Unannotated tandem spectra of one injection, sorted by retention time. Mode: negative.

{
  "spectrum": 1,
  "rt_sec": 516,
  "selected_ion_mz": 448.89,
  "mz": [126.91, 448.89, 363.19, 434.27, 433.26],
  "intensity": [9999, 5468, 1518, 1238, 1005]
}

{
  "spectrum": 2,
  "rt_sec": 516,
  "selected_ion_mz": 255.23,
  "mz": [255.23, 254.22],
  "intensity": [9999, 4882]
}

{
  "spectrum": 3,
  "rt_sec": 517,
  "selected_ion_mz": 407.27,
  "mz": [389.26, 390.26, 407.27, 391.26],
  "intensity": [9999, 3984, 1417, 1283]
}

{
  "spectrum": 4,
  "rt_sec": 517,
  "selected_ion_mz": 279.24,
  "mz": [279.23, 234.16],
  "intensity": [9999, 240]
}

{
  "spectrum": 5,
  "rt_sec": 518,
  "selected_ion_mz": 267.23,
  "mz": [267.24, 184.90],
  "intensity": [9999, 7778]
}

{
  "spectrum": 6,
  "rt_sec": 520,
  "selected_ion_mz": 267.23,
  "mz": [267.23],
  "intensity": [9999]
}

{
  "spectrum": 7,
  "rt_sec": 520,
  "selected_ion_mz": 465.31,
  "mz": [465.31, 407.27, 389.26, 465.15, 395.27, 233.23, 276.50, 255.23, 408.27],
  "intensity": [9999, 6962, 2539, 604, 468, 416, 406, 395, 395]
}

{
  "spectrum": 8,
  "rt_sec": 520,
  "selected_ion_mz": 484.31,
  "mz": [312.29, 126.91],
  "intensity": [9999, 1171]
}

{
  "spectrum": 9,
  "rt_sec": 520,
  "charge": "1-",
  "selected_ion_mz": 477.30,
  "mz": [477.30, 477.36, 475.34, 476.99],
  "intensity": [9999, 2106, 133, 130]
}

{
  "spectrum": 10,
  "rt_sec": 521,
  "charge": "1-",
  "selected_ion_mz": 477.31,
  "mz": [477.31, 477.36, 363.61],
  "intensity": [9999, 2571, 111]
}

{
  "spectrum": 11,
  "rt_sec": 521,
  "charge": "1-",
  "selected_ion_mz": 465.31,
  "mz": [465.31, 407.27, 389.26, 126.91, 405.29],
  "intensity": [9999, 1423, 819, 235, 201]
}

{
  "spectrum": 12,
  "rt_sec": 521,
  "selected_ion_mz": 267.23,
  "mz": [267.23],
  "intensity": [9999]
}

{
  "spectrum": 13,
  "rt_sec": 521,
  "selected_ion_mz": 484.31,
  "mz": [312.29, 313.29, 115.02],
  "intensity": [9999, 2593, 1958]
}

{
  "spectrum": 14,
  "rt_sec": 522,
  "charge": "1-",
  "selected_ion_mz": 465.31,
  "mz": [465.30, 407.27, 389.26, 126.90, 465.36, 390.25, 408.27, 405.28, 431.11, 465.37],
  "intensity": [9999, 1004, 589, 503, 170, 123, 120, 112, 112, 109]
}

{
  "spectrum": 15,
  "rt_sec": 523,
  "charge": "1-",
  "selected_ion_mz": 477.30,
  "mz": [477.30, 477.36],
  "intensity": [9999, 2462]
}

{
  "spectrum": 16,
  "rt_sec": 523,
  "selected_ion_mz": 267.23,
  "mz": [267.23],
  "intensity": [9999]
}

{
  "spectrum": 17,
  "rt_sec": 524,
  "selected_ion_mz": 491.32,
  "mz": [491.32, 489.34],
  "intensity": [9999, 1720]
}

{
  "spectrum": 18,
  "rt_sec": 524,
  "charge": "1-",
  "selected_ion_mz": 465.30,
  "mz": [465.30, 407.27, 389.26, 126.91, 450.32, 158.08],
  "intensity": [9999, 2478, 1094, 197, 188, 167]
}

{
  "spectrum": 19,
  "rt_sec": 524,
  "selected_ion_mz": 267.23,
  "mz": [267.23],
  "intensity": [9999]
}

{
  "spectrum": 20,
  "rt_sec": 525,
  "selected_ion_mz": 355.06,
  "mz": [355.06, 126.91],
  "intensity": [9999, 7314]
}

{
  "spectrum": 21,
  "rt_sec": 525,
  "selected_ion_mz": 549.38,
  "mz": [229.18, 319.20, 320.20, 309.14, 242.22, 549.38, 230.18, 303.24, 241.22],
  "intensity": [9999, 3198, 1361, 1202, 1111, 1043, 975, 929, 884]
}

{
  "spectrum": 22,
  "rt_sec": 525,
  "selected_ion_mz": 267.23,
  "mz": [267.24],
  "intensity": [9999]
}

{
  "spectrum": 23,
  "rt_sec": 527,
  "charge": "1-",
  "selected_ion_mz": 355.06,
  "mz": [355.06, 126.91, 335.32],
  "intensity": [9999, 5195, 365]
}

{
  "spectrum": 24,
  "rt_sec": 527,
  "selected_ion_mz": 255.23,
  "mz": [255.23],
  "intensity": [9999]
}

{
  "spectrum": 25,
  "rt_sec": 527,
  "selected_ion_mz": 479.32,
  "mz": [479.32, 126.91, 409.31, 477.31, 477.33],
  "intensity": [9999, 3891, 3623, 3354, 3288]
}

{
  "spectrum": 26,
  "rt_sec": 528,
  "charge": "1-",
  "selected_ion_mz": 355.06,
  "mz": [355.06, 126.91],
  "intensity": [9999, 5644]
}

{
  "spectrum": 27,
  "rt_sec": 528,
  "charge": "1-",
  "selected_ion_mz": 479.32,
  "mz": [479.32, 126.90, 477.31, 409.31],
  "intensity": [9999, 327, 232, 174]
}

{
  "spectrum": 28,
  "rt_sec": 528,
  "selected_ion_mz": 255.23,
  "mz": [255.23],
  "intensity": [9999]
}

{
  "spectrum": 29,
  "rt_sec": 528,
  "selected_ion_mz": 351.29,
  "mz": [351.29, 305.20, 306.20, 334.31, 351.13],
  "intensity": [9999, 8559, 4675, 4604, 3669]
}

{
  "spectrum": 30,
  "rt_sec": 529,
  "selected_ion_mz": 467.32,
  "mz": [407.27, 389.26, 390.26, 408.27, 467.32, 126.91, 465.31, 409.27],
  "intensity": [9999, 9691, 3347, 3276, 2419, 773, 717, 591]
}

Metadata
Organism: Asparagopsis taxiformis
Acquired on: Bruker timsTOF
Sampling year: 2022
Material: gametophyte thalli
Time: Fall
Sample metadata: fractiontype: H'; sample source: sample; site: Bat galim
Data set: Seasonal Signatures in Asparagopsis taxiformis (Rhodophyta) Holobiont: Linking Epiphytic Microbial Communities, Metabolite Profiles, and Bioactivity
